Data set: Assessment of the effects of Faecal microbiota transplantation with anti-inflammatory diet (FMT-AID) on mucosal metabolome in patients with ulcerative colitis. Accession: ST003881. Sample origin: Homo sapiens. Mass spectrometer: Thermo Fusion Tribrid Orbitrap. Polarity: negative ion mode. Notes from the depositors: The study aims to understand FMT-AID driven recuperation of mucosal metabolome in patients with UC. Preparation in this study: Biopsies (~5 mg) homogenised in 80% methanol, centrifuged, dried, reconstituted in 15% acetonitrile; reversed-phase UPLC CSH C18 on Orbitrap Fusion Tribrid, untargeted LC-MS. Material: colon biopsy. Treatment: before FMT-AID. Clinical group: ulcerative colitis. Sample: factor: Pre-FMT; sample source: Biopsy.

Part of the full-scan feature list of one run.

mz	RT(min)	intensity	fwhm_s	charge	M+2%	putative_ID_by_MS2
230.036	1.24	4.2e5	7	-	-
89.024	1.27	1.4e7	7	1	1
134.895	1.27	9.8e6	11	-	-
136.892	1.27	3.4e6	25	-	-
135.895	1.27	1.1e6	25	-	-
186.046	1.27	8.3e5	7	-	-
196.895	1.27	8.3e5	28	-	-
187.001	1.27	7.2e5	9	-	-	C3H8O7P-
132.900	1.27	4.8e5	23	-	-
137.892	1.27	3.7e5	25	-	-
115.021	1.27	3.6e5	9	-	-
125.001	1.27	3.4e5	11	-	-
306.077	1.30	6.2e5	11	1	-
207.811	1.30	4.3e5	25	-	-
197.808	1.33	3.8e7	16	-	-
89.024	1.33	1.0e7	14	1	1
134.895	1.33	8.1e6	9	-	-
154.928	1.33	6.1e5	51	-	-
209.809	1.33	5.5e5	25	-	-
358.949	1.33	3.5e5	28	1	-
157.863	1.33	3.1e5	34	-	-
172.843	1.36	1.4e6	50	-	-
174.840	1.36	1.4e6	50	-	-
116.929	1.39	1.9e6	21	-	-
229.012	1.39	1.6e6	43	1	-	C5H10O8P-
176.837	1.39	4.8e5	26	-	-
82.972	1.39	4.6e5	51	-	-
427.052	1.39	3.3e5	9	-	-
167.021	1.42	3.3e6	12	1	-	Uric acid, C5H4N4O3 [M-H]-
316.982	1.42	6.5e5	21	1	34
183.016	1.42	5.8e5	14	1	-	C5H3N4O4-
135.031	1.45	9.6e6	5	-	-	C5H3N4O-
300.050	1.45	1.3e6	42	1	-
197.803	1.45	4.4e5	16	-	-
89.024	1.50	3.4e6	9	-	-
110.985	1.50	9.2e5	42	-	-
136.028	1.50	3.7e5	11	-	-
135.031	1.53	2.8e7	11	1	-	C5H3N4O-
171.008	1.53	4.1e6	11	1	32
174.041	1.53	1.8e6	25	1	-
199.038	1.53	1.6e6	35	-	-
162.839	1.53	1.2e6	33	1	42
195.807	1.53	3.0e5	32	-	-
346.057	1.56	1.6e6	30	1	2	C10H13N5O7P-
198.808	1.56	1.1e6	33	1	53
92.928	1.56	7.0e5	21	-	-
162.842	1.56	5.8e5	23	-	-
94.925	1.56	4.8e5	21	-	-
197.812	1.56	4.5e5	16	-	-
195.816	1.56	4.4e5	28	-	-
135.034	1.56	3.2e5	9	-	-
199.805	1.59	2.5e7	23	1	22
128.035	1.59	6.9e5	5	-	-
197.814	1.59	3.5e5	35	-	-
195.817	1.59	3.0e5	35	-	-
197.808	1.62	5.0e7	26	-	-
195.812	1.62	4.1e7	33	-	-
134.895	1.62	3.1e6	18	-	-
196.812	1.62	9.0e5	33	1	-
116.929	1.65	2.8e6	11	-	-
193.816	1.65	2.4e6	35	-	-
197.804	1.65	5.1e5	12	-	-
203.799	1.65	4.3e5	32	-	-
197.803	1.65	3.6e5	25	-	-
195.808	1.65	3.4e5	19	-	-
155.866	1.68	8.0e5	14	-	-
128.035	1.74	1.9e7	9	1	1
164.012	1.77	7.0e5	14	1	35	C5H7ClNO3-
128.035	1.80	2.4e7	18	1	1
129.039	1.80	1.4e6	19	1	-
185.994	1.80	1.2e6	16	1	34
226.013	1.80	4.0e5	18	1	-	C5H9NO7P-
205.840	1.83	2.3e6	30	-	-
207.837	1.83	2.1e6	30	1	32
160.062	1.83	5.2e5	18	1	-	C6H10NO4-
214.989	1.83	2.9e5	11	-	-
151.026	1.86	4.3e6	7	-	-
221.852	1.86	7.4e5	7	1	93
279.909	1.86	4.9e5	19	1	28
215.869	1.86	3.7e5	32	-	-
220.815	1.86	3.4e5	7	-	-
218.818	1.86	3.2e5	7	-	-
279.061	1.86	2.8e5	16	-	-
116.929	1.88	4.2e6	21	-	-
288.878	1.88	3.2e6	7	1	88
257.820	1.88	9.6e5	7	-	-
255.823	1.88	9.4e5	7	-	-
292.872	1.88	8.9e5	7	-	-
252.901	1.88	3.7e5	9	-	-
259.817	1.88	2.9e5	7	-	-
208.985	1.91	3.6e5	9	-	-
246.935	1.91	3.1e5	7	-	-
151.026	1.94	3.5e7	11	-	-
280.070	1.94	8.5e5	9	1	-	C10H10N5O5-
214.022	1.94	6.6e5	11	-	-
250.952	1.94	5.9e5	11	-	-
289.938	1.94	5.6e5	39	-	-
302.052	1.94	4.3e5	11	1	-	C10H9N5NaO5-
249.004	1.94	3.8e5	12	-	-
227.961	1.94	3.2e5	16	-	-
128.035	1.97	1.6e7	9	-	-
360.154	1.97	5.2e5	18	1	-
117.929	1.97	5.0e5	149	1	-
152.023	1.97	4.6e5	11	-	-
196.023	1.97	4.1e5	16	1	-
204.034	1.97	3.5e5	13	-	-
191.020	2.00	9.2e6	14	1	1	Citric acid, C6H8O7 [M-H]-
116.929	2.00	4.4e6	14	-	-
89.024	2.00	2.3e6	9	-	-
425.007	2.00	5.3e5	13	1	-
111.009	2.00	4.0e5	29	1	-
372.106	2.03	2.8e6	9	1	2
180.067	2.03	2.7e6	13	1	-
117.019	2.03	1.2e6	13	1	-
395.097	2.03	1.2e6	9	1	-
383.124	2.03	7.4e5	11	1	-	Tyrosine, C9H11NO3 [2M+Na-2H]-
279.040	2.06	8.5e6	18	1	32
341.040	2.06	1.1e6	14	1	-
361.000	2.06	9.5e5	16	1	-
248.055	2.06	5.8e5	16	1	-	C10H11NNaO5-
424.138	2.06	5.4e5	11	1	-
361.090	2.06	3.9e5	11	1	-
188.057	2.06	3.0e5	27	1	-	N-acetyl-dl-glutamic acid, C7H11NO5 [M-H]-
243.063	2.09	1.8e7	16	1	1
289.069	2.09	1.4e7	16	1	1
306.059	2.09	1.1e7	20	1	-
341.031	2.09	9.3e5	14	1	4
311.051	2.15	8.6e5	14	1	-
302.046	2.15	6.8e5	16	1	4
359.075	2.18	3.9e5	14	1	-
116.929	2.27	3.5e6	7	-	-
130.051	2.27	1.2e6	5	-	-	C5H8NO3-
375.027	2.27	5.9e5	16	1	-
89.024	2.30	2.3e6	9	-	-
91.004	2.30	2.1e6	39	1	1
130.087	2.30	7.6e5	18	1	-	C6H12NO2-
406.106	2.30	5.5e5	16	1	-	C16H19F3N3O4S-
276.018	2.30	3.3e5	18	1	-
146.966	2.33	7.6e5	16	-	-
189.041	2.33	4.9e5	19	1	-	C7H9O6-
130.051	2.36	2.2e6	12	1	-	C5H8NO3-
96.960	2.36	1.3e6	93	-	-
338.990	2.36	6.7e5	189	-	-	C6H13O12P2-
116.929	2.42	3.1e6	7	-	-
115.004	2.42	1.2e6	33	1	-	C4H3O4-
89.024	2.48	2.0e6	28	-	-
160.936	2.48	5.4e5	82	-	-
323.029	2.54	1.3e6	103	-	-
207.932	2.56	6.0e5	14	1	-
383.116	2.62	3.0e5	21	1	-	S-adenosylhomocysteine, C14H20N6O5S [M-H]-
611.147	2.88	8.1e5	38	1	2
103.040	2.88	4.9e5	14	1	-
116.929	2.97	2.8e6	7	-	-
91.004	2.97	1.9e6	17	-	-
89.024	2.97	1.8e6	16	-	-
404.180	2.97	4.0e5	22	1	-	C15H26N5O8-
275.018	3.00	3.1e5	133	-	-	6-phosphogluconic acid, C6H13O10P [M-H]-
96.960	3.09	1.3e6	15	-	-
91.004	3.14	1.9e6	24	-	-
116.928	3.20	2.8e6	19	-	-
207.931	3.20	7.2e5	48	1	1
219.078	3.20	3.0e5	12	1	-
235.926	3.37	1.3e6	92	1	-
145.931	3.40	3.1e5	99	-	-
174.956	3.43	5.2e5	108	-	-
207.931	3.49	6.9e5	30	-	-
112.986	3.52	1.1e6	110	-	-	C2F3O2-
190.929	3.52	3.3e5	90	-	-
96.960	3.55	1.3e6	9	-	-
89.024	3.58	1.6e6	14	-	-
116.928	3.61	2.7e6	19	-	-
91.004	3.61	1.9e6	49	-	-
96.960	3.61	1.2e6	40	-	-
237.091	3.67	4.6e5	9	-	-	C8H17N2O4S-
312.095	3.69	1.3e6	12	1	-
302.066	3.69	3.1e5	12	1	28
89.024	3.78	1.6e6	118	-	-
346.056	3.78	1.1e6	33	-	-	3'-AMP, C10H14N5O7P [M-H]-
362.051	3.81	1.3e6	59	1	-
369.022	3.84	4.8e5	26	1	-
347.040	3.87	6.4e6	24	1	2	Inosine-5'-monophosphate, C10H13N4O8P [M-H]-
116.928	3.87	2.6e6	14	-	-
489.233	3.90	2.8e5	12	1	-
267.074	3.93	2.3e7	7	1	2
335.062	3.96	1.8e6	12	1	-
615.122	3.96	5.0e5	11	1	4
451.122	3.96	4.9e5	7	1	-	C16H23N2O13-
411.997	3.96	4.3e5	11	-	-
535.156	3.99	6.5e6	7	1	3	C20H23N8O10-
303.051	3.99	1.4e6	11	1	31
330.070	3.99	1.3e6	12	1	1	C10H12N5O8-
550.167	3.99	1.2e6	7	1	-
557.138	3.99	7.2e5	7	1	-	C20H22N8NaO10-
267.068	3.99	5.2e5	7	1	-
365.042	3.99	5.0e5	11	1	4
326.057	3.99	4.9e5	11	1	4
803.238	3.99	3.8e5	7	1	-
135.031	3.99	3.7e5	11	1	-
267.066	3.99	3.6e5	9	1	-
571.133	3.99	3.4e5	7	1	26	C20H24ClN8O10-
